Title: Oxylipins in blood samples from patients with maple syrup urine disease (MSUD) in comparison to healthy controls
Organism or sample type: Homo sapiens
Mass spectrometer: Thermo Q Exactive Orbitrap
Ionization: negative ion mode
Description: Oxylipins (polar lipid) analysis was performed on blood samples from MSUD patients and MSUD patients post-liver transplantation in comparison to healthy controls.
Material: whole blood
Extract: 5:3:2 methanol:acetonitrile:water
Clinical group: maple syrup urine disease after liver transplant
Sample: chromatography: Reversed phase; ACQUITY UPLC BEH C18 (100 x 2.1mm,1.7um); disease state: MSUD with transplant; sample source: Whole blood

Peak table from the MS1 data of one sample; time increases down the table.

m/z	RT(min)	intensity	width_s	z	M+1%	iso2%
215.165	4.07	1.5e5	6	1	14	-
248.961	4.07	1.4e5	149	-	-	-
160.975	4.07	1.4e5	46	-	-	-
345.244	4.07	1.2e5	3	-	-	-
432.312	4.07	4.2e4	3	-	-	-
418.198	4.08	1.8e5	3	1	20	-
449.151	4.08	1.5e5	3	1	20	25
371.244	4.09	8.1e4	3	-	-	-
299.223	4.09	7.9e4	4	-	-	-
397.224	4.09	6.5e4	3	-	-	-
277.181	4.09	6.1e4	3	-	-	-
239.165	4.09	4.2e4	3	-	-	-
385.308	4.09	1.4e5	3	1	27	-
497.168	4.09	7.1e4	21	1	31	-
337.239	4.09	5.8e4	9	-	-	-
341.180	4.09	4.5e4	5	-	-	-
309.208	4.10	1.7e5	3	1	22	-
569.172	4.10	1.2e5	2	1	24	-
285.207	4.11	3.8e5	3	1	19	-
303.233	4.11	2.7e5	2	1	24	-
560.321	4.11	7.0e4	2	-	-	-
514.260	4.11	6.8e4	2	-	-	-
333.208	4.11	4.2e4	2	-	-	-
281.140	4.11	4.0e4	2	-	-	-
295.228	4.11	4.0e5	2	1	19	-
437.291	4.11	2.7e5	2	1	28	-
478.294	4.11	2.7e5	2	1	27	-
492.334	4.11	2.5e5	2	1	35	-
459.274	4.11	1.2e5	2	-	-	-
293.213	4.11	1.0e5	5	-	-	-
466.308	4.11	9.0e4	21	-	-	-
135.049	4.11	7.5e4	88	-	-	-
430.318	4.11	4.6e4	3	-	-	-
519.150	4.11	3.6e4	21	-	-	-
267.197	4.12	5.2e4	9	-	-	-
477.323	4.12	4.8e4	3	-	-	-
144.102	4.13	4.1e5	3	-	-	-
325.239	4.13	3.5e5	3	1	19	-
424.344	4.13	3.0e5	2	1	28	-
576.376	4.13	2.9e5	3	1	36	-
188.092	4.13	2.7e5	3	1	9	-
604.308	4.13	2.4e5	3	1	30	-
458.305	4.13	2.4e5	3	1	25	28
422.328	4.13	2.1e5	3	1	28	-
347.221	4.13	1.7e5	3	1	21	-
582.314	4.13	1.2e5	3	1	38	-
516.274	4.13	1.1e5	3	1	32	-
526.292	4.13	1.0e5	3	1	30	33
666.280	4.13	6.5e4	2	1	43	-
650.302	4.13	5.4e4	2	-	-	-
552.295	4.13	4.3e4	2	-	-	-
134.073	4.13	4.1e4	2	-	-	-
414.314	4.13	3.9e4	2	-	-	-
512.359	4.13	3.7e4	2	-	-	-
257.176	4.13	1.7e5	3	1	16	-
598.292	4.13	1.3e5	3	1	32	-
672.297	4.13	5.2e4	3	1	38	-
345.132	4.13	4.8e4	3	-	-	-
608.301	4.13	4.4e4	2	-	-	-
416.375	4.13	4.4e4	2	-	-	-
520.305	4.13	3.7e4	2	-	-	-
429.301	4.14	1.6e5	3	1	21	-
475.307	4.14	1.5e5	3	1	29	-
374.328	4.15	5.4e4	3	-	-	-
283.138	4.15	6.3e4	6	-	-	-
349.148	4.15	4.8e4	3	-	-	-
394.237	4.15	3.6e4	2	-	-	-
506.990	4.16	2.3e5	3	1	12	-
442.994	4.16	1.2e5	3	-	-	-
392.977	4.16	9.6e4	3	-	-	-
339.254	4.16	7.7e4	4	-	-	-
347.260	4.16	5.2e4	2	-	-	-
313.182	4.17	7.3e4	3	-	-	-
518.349	4.17	4.7e4	2	-	-	-
431.317	4.17	1.0e5	3	1	33	-
251.165	4.17	5.4e4	3	-	-	-
339.216	4.19	5.3e4	5	-	-	-
491.284	4.19	4.8e4	4	-	-	-
512.201	4.19	1.3e5	2	1	23	-
506.184	4.19	7.2e4	2	-	-	-
434.185	4.19	7.0e4	2	-	-	-
490.207	4.20	4.8e4	2	-	-	-
352.226	4.21	4.4e4	2	-	-	-
636.757	4.21	4.2e4	5	2	65	-
117.918	4.21	4.8e4	114	-	-	-
315.254	4.22	4.2e5	3	1	20	-
507.224	4.22	8.7e4	3	1	30	-
317.212	4.22	7.2e4	3	-	-	-
494.289	4.22	5.7e4	5	-	-	-
383.242	4.22	3.9e4	3	-	-	-
562.337	4.24	6.5e4	3	-	-	-
183.138	4.24	5.0e4	3	-	-	-
494.349	4.24	2.2e5	3	1	29	-
305.249	4.24	1.7e5	3	1	21	-
586.316	4.25	1.5e5	3	1	31	-
597.022	4.25	6.9e4	3	-	-	-
335.223	4.26	7.3e4	3	-	-	-
316.948	4.26	7.1e4	107	-	-	-
479.284	4.27	1.6e5	3	1	30	-
215.165	4.27	8.3e4	3	-	-	-
229.181	4.27	7.6e4	9	-	-	-
239.126	4.27	6.1e4	3	-	-	-
544.305	4.27	4.8e4	3	-	-	-
392.149	4.27	4.7e4	2	-	-	-
492.355	4.27	7.3e4	2	-	-	-
431.140	4.27	6.4e4	3	-	-	-
333.206	4.27	4.5e4	3	-	-	-
307.159	4.28	3.4e5	3	1	17	21
299.223	4.28	1.2e5	4	1	25	-
580.287	4.28	5.2e4	2	-	-	-
207.175	4.28	5.1e4	2	-	-	-
580.308	4.29	1.8e5	3	1	28	-
195.138	4.29	1.1e5	3	-	-	-
251.165	4.29	5.1e4	4	-	-	-
257.155	4.29	4.7e4	3	-	-	-
144.102	4.29	4.2e5	3	1	9	-
400.344	4.29	3.2e5	3	1	26	-
188.092	4.29	3.0e5	3	1	9	-
301.239	4.29	2.7e5	3	1	21	-
323.221	4.29	1.5e5	3	-	-	-
434.305	4.29	1.5e5	3	1	28	29
574.292	4.29	1.1e5	3	-	-	-
502.292	4.29	9.0e4	3	1	25	-
283.228	4.29	6.7e4	8	-	-	-
648.296	4.29	4.0e4	3	-	-	-
293.213	4.30	3.9e5	3	1	22	-
552.376	4.30	2.7e5	3	1	32	-
415.318	4.30	1.9e5	3	1	26	-
398.328	4.30	1.5e5	3	1	28	-
558.314	4.30	9.7e4	3	1	39	-
642.280	4.30	3.9e4	3	-	-	-
626.302	4.30	3.6e4	2	-	-	-
351.164	4.30	2.0e5	3	1	18	-
566.250	4.30	9.7e4	2	1	34	-
291.160	4.31	6.2e4	9	-	-	-
654.304	4.31	5.9e4	2	1	36	-
432.214	4.31	5.7e4	2	-	-	-
158.972	4.31	3.7e4	3	-	-	-
352.117	4.32	5.0e4	2	-	-	-
317.212	4.33	1.1e5	3	1	24	-
333.136	4.33	8.8e4	3	-	-	-
113.925	4.33	4.3e4	148	-	-	-
319.228	4.34	3.0e5	2	1	18	-
365.141	4.34	1.0e5	8	-	-	-
630.303	4.34	4.9e4	2	-	-	-
424.247	4.35	6.9e4	3	-	-	-
363.216	4.35	6.7e4	6	-	-	-
554.310	4.36	6.1e4	3	-	-	-
668.295	4.36	6.0e4	3	-	-	-
178.063	4.36	4.1e4	2	-	-	-
416.330	4.36	3.9e4	1	-	-	-
590.300	4.36	3.8e4	2	-	-	-
606.324	4.36	3.5e5	3	1	28	-
460.320	4.36	3.5e5	3	1	27	33
424.344	4.36	3.1e5	3	1	23	-
349.236	4.36	2.2e5	3	1	23	-
584.329	4.36	1.8e5	3	1	42	-
600.307	4.36	1.7e5	3	1	36	-
528.308	4.36	1.6e5	3	1	27	30
674.312	4.36	7.7e4	3	1	35	-
134.073	4.36	7.3e4	3	-	-	-
652.317	4.36	7.0e4	3	1	43	-
270.208	4.36	5.3e4	3	-	-	-
522.311	4.36	5.3e4	3	-	-	-
520.365	4.36	4.1e4	2	-	-	-
542.278	4.36	4.0e4	2	-	-	-
514.375	4.36	3.8e4	2	-	-	-
293.212	4.37	4.1e5	3	1	18	-
255.088	4.37	8.3e4	30	-	-	-
149.008	4.38	1.9e5	3	-	-	-
166.039	4.38	9.7e4	3	-	-	-
285.244	4.38	6.2e4	4	-	-	-
580.287	4.38	2.8e5	3	1	33	8
566.250	4.38	2.2e5	3	1	27	-
452.278	4.38	1.4e5	3	1	30	-
502.271	4.38	1.4e5	3	1	26	27
648.275	4.38	6.2e4	2	-	-	-
343.228	4.39	1.8e5	3	1	20	-
221.154	4.39	1.2e5	6	1	18	-
542.253	4.39	2.0e5	3	1	27	-
207.139	4.39	1.4e5	3	-	-	-
378.242	4.39	6.5e4	4	-	-	-
474.263	4.41	2.9e5	3	1	24	-
517.242	4.41	7.9e4	3	-	-	-
321.174	4.41	5.6e4	5	-	-	-
456.209	4.41	4.5e4	4	2	71	-
540.295	4.41	3.7e4	2	-	-	-
250.145	4.41	1.8e5	3	1	14	-
373.045	4.41	1.4e5	3	1	30	18
365.231	4.41	9.1e4	3	-	-	-
544.306	4.41	7.0e4	6	-	-	-
311.260	4.41	6.2e4	3	-	-	-
470.225	4.42	6.8e4	3	2	49	-
277.185	4.43	5.1e4	7	-	-	-
469.217	4.44	7.6e4	4	2	44	-
492.235	4.44	5.6e4	3	-	-	-
493.300	4.44	4.3e4	3	-	-	-
496.365	4.45	2.2e5	3	1	27	-
307.265	4.45	1.3e5	3	1	24	-
680.319	4.45	6.7e4	3	-	-	-
